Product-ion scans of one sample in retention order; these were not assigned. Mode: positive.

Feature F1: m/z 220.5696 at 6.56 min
77.039 7
95.048 15
105.032 66
150.982 36
160.987 20
168.993 18
178.999 53
197.009 72
215.019 100
216.020 8

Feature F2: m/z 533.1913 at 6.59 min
105.032 76
163.073 64
164.077 7
215.020 12
362.122 82
363.125 9
399.105 9
503.129 100
504.132 32
521.139 11

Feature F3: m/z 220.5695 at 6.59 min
77.039 11
95.047 10
105.032 69
150.982 24
151.984 9
160.988 13
168.990 12
178.999 38
197.008 73
215.019 100

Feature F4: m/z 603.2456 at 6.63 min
261.105 88
262.107 11
365.130 100
366.131 21

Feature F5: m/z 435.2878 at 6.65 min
89.059 20
107.071 10
111.041 15
145.121 14
155.068 100
156.072 10
157.084 18
163.131 13
173.078 19
317.189 11

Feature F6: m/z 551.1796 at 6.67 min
105.032 9
149.057 100
150.061 10
193.084 7

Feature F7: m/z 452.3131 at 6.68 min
105.032 32
145.117 20
155.067 100
157.081 29
163.072 17
163.130 44
173.077 15
295.070 21
317.188 19
331.145 15

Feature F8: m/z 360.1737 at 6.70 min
105.032 93
106.035 7
163.072 100
164.076 9
178.999 6
197.009 7
215.019 13

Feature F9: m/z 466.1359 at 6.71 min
105.031 60
149.056 24
163.025 21
181.036 13
215.021 28
267.049 14
285.059 27
293.029 14
295.066 100
311.038 32

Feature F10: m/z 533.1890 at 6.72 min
105.032 89
163.073 100
215.019 15
301.103 37
362.120 96
381.094 17
399.104 58
503.127 99
504.130 30
521.137 36

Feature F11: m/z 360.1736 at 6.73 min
105.032 90
106.035 5
163.072 100
164.076 9
197.008 8
215.019 13

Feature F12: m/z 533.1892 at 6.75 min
105.032 88
163.072 100
215.019 15
301.103 35
362.120 91
381.094 19
399.103 60
503.127 100
504.131 30
521.136 31

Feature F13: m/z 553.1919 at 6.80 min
105.031 10
106.050 3
149.057 42
150.061 4
163.073 10
333.088 21
334.089 5
431.160 11
432.159 3
553.191 100

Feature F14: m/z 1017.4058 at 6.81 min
675.270 100
676.274 38
677.273 13
693.281 6
1014.082 5

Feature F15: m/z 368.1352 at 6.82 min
105.031 72
106.035 8
163.072 32
244.097 4
253.011 4
365.127 23
366.131 100

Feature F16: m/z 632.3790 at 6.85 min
89.058 56
102.065 26
121.062 44
124.077 34
133.083 100
144.074 32
177.108 58
247.199 58
291.224 28
451.218 30

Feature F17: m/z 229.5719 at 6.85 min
56.965 5
77.037 8
95.047 9
105.032 50
106.036 5
160.988 13
178.997 32
197.008 79
198.014 5
215.018 100

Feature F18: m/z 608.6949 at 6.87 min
89.057 46
121.061 43
133.082 100
144.073 37
177.107 51
247.199 59
291.223 32
407.190 35
451.219 48
605.402 37

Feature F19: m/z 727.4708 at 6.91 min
89.063 42
121.068 27
124.084 21
133.090 100
177.117 43
247.212 56
291.240 45
724.442 76
724.947 65
725.447 33

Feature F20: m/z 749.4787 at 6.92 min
89.062 44
121.068 23
133.090 100
166.095 24
177.117 55
247.213 61
291.239 48
746.456 90
746.960 76
747.465 40

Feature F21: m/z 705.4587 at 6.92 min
89.063 9
121.068 7
133.090 22
177.118 11
247.213 15
291.240 10
365.145 100
366.149 21
702.430 23
702.931 16

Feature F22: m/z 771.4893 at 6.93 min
89.062 5
133.089 12
144.081 4
177.118 7
247.212 8
291.239 7
768.469 10
768.973 10
769.480 5
771.478 100

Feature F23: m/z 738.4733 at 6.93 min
89.062 41
133.090 100
144.081 37
177.117 51
247.212 75
291.239 60
407.215 34
451.242 39
495.268 33
735.437 32

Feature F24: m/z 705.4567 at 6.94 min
89.063 45
121.069 35
133.090 100
177.118 51
247.213 68
291.241 46
365.147 71
702.433 99
702.934 78
703.436 42

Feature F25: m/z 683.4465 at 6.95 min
89.063 40
121.069 32
124.085 23
133.090 87
177.118 46
247.214 58
291.242 42
680.419 100
680.921 78
681.424 41

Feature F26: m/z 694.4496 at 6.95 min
89.063 52
133.090 100
144.082 36
166.095 30
177.118 55
247.213 85
291.240 57
407.216 43
451.244 51
495.271 36

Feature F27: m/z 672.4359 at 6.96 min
89.063 43
133.090 100
144.082 36
166.096 28
177.119 50
247.214 83
291.242 54
407.217 54
451.244 55
495.272 37

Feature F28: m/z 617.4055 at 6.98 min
89.063 28
102.071 16
121.069 29
133.090 62
177.118 30
247.214 41
291.240 20
614.377 100
614.879 67
615.381 32

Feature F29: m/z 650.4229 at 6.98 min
89.063 54
133.090 100
144.083 35
177.118 53
247.214 81
291.241 54
337.115 38
407.217 40
451.244 47
495.271 42

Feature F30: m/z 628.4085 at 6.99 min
89.063 57
133.090 100
144.081 42
177.119 51
247.213 69
291.241 61
407.216 61
451.243 66
495.270 46
625.379 41

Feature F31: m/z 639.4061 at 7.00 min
89.063 4
121.069 4
133.090 8
177.118 3
247.213 5
291.241 3
636.391 11
636.893 9
637.392 4
639.399 100

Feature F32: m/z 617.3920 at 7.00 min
89.062 4
121.068 4
133.090 7
177.118 4
247.212 4
291.241 3
614.376 13
614.879 8
615.379 4
617.386 100

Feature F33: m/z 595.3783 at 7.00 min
89.063 4
121.068 4
133.090 7
177.117 3
247.214 5
291.240 2
592.363 13
592.865 9
593.364 5
595.371 100

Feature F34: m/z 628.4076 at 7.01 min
89.063 52
133.090 100
144.081 44
177.117 56
247.213 87
291.241 56
407.215 60
451.243 63
495.268 49
625.380 53

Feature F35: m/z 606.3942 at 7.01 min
89.063 50
121.068 45
133.090 100
177.118 37
247.213 67
291.241 47
407.214 58
451.245 59
495.270 37
603.365 37

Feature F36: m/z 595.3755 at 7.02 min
89.062 4
121.069 4
133.090 8
177.117 3
247.212 5
291.239 2
592.361 12
592.863 8
593.364 5
595.371 100

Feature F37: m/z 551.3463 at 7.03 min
89.062 4
121.068 6
133.089 7
177.117 3
247.213 5
548.335 13
548.837 9
549.336 8
549.663 2
551.344 100

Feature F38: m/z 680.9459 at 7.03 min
89.063 39
121.068 39
133.090 100
144.081 31
177.117 46
247.213 70
291.240 49
337.113 37
365.147 95
451.243 26

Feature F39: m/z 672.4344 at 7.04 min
89.063 36
133.090 100
144.082 36
177.118 37
247.213 70
291.241 38
407.217 49
451.242 50
647.383 37
669.400 41

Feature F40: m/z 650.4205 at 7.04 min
89.063 23
133.089 45
144.081 16
177.118 21
247.212 30
291.241 22
337.114 100
407.216 21
451.241 19
647.386 20

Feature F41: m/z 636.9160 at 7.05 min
89.062 49
121.068 48
133.090 100
144.081 32
166.095 30
177.116 51
247.211 74
291.238 51
337.114 27
407.213 26

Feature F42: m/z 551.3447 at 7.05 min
89.062 3
121.067 5
133.089 6
147.084 2
177.116 3
247.211 4
548.332 11
548.834 8
549.335 7
551.341 100

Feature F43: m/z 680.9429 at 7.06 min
89.062 21
121.068 15
133.089 42
144.081 17
177.116 26
247.210 30
291.239 24
337.112 39
365.145 100
366.148 23

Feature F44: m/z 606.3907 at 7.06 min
89.063 63
121.068 42
133.089 100
177.116 61
247.212 90
291.239 56
365.142 44
407.213 61
451.240 79
495.266 58

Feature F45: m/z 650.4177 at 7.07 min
89.063 9
133.090 14
177.116 11
247.211 13
291.237 9
337.113 100
338.116 17
407.212 9
625.363 11
647.387 14

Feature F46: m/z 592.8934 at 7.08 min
89.063 49
121.069 63
133.090 100
144.081 30
147.085 30
177.118 51
247.213 73
291.242 49
407.217 38
451.243 28

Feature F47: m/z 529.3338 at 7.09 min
89.063 4
121.069 6
133.090 6
165.094 3
247.214 3
526.322 13
526.657 3
526.824 10
527.327 6
529.331 100

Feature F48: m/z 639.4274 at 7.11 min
89.065 2
121.070 2
133.092 3
177.120 2
247.215 2
407.224 1
636.401 4
636.900 3
637.416 2
639.429 100

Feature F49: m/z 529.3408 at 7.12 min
89.064 6
121.070 6
133.092 8
247.216 5
526.330 12
526.663 8
526.833 10
526.998 6
527.334 6
529.340 100

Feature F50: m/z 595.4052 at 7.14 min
89.065 1
121.071 2
133.093 4
144.084 1
177.122 2
451.256 1
592.378 4
592.879 3
593.393 2
595.406 100

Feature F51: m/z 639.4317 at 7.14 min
89.065 2
121.072 2
133.092 4
144.086 2
177.122 2
495.283 2
636.400 5
636.905 3
637.417 3
639.434 100

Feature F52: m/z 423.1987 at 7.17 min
162.988 2
163.083 3
181.002 4
301.156 34
302.161 6
353.218 3
371.231 4
420.300 38
421.304 8
423.199 100

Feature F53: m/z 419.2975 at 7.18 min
105.038 5
142.068 1
155.076 2
163.085 5
293.152 3
301.158 6
371.230 3
416.259 2
416.766 2
419.298 100

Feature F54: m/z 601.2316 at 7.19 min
133.093 3
233.090 18
261.122 2
365.155 3
381.111 19
382.115 4
479.191 12
480.193 2
599.383 4
601.231 100

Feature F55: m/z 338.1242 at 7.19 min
105.037 35
207.064 26
249.125 25
251.088 57
318.220 35
338.123 100

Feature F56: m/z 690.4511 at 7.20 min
89.064 3
133.093 6
177.121 5
261.234 4
305.262 3
375.268 2
687.436 7
687.944 4
688.451 4
690.447 100

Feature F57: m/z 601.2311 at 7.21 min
133.092 2
233.090 21
234.093 3
365.153 2
381.113 24
382.117 5
479.192 12
480.195 3
599.381 3
601.232 100

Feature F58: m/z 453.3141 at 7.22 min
133.092 9
177.119 7
233.083 6
251.066 5
251.090 9
277.106 6
450.304 50
450.807 28
451.304 16
453.314 100

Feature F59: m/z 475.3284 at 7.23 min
89.064 5
133.092 8
154.094 4
177.118 5
472.320 24
472.821 25
473.366 98
475.327 100

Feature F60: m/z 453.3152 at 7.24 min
89.064 12
133.094 8
207.062 6
233.081 7
277.107 5
428.797 6
450.304 47
450.806 28
451.307 20
453.313 100

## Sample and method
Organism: Homo sapiens
Mass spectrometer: maXis
Preparation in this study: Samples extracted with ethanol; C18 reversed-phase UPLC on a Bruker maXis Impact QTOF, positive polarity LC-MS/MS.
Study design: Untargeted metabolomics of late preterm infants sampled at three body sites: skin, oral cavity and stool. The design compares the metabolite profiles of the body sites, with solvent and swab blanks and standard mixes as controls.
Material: skin swab
Method: C18 RP-UPLC maXis Impact positive mode
Clinical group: healthy late preterm infant
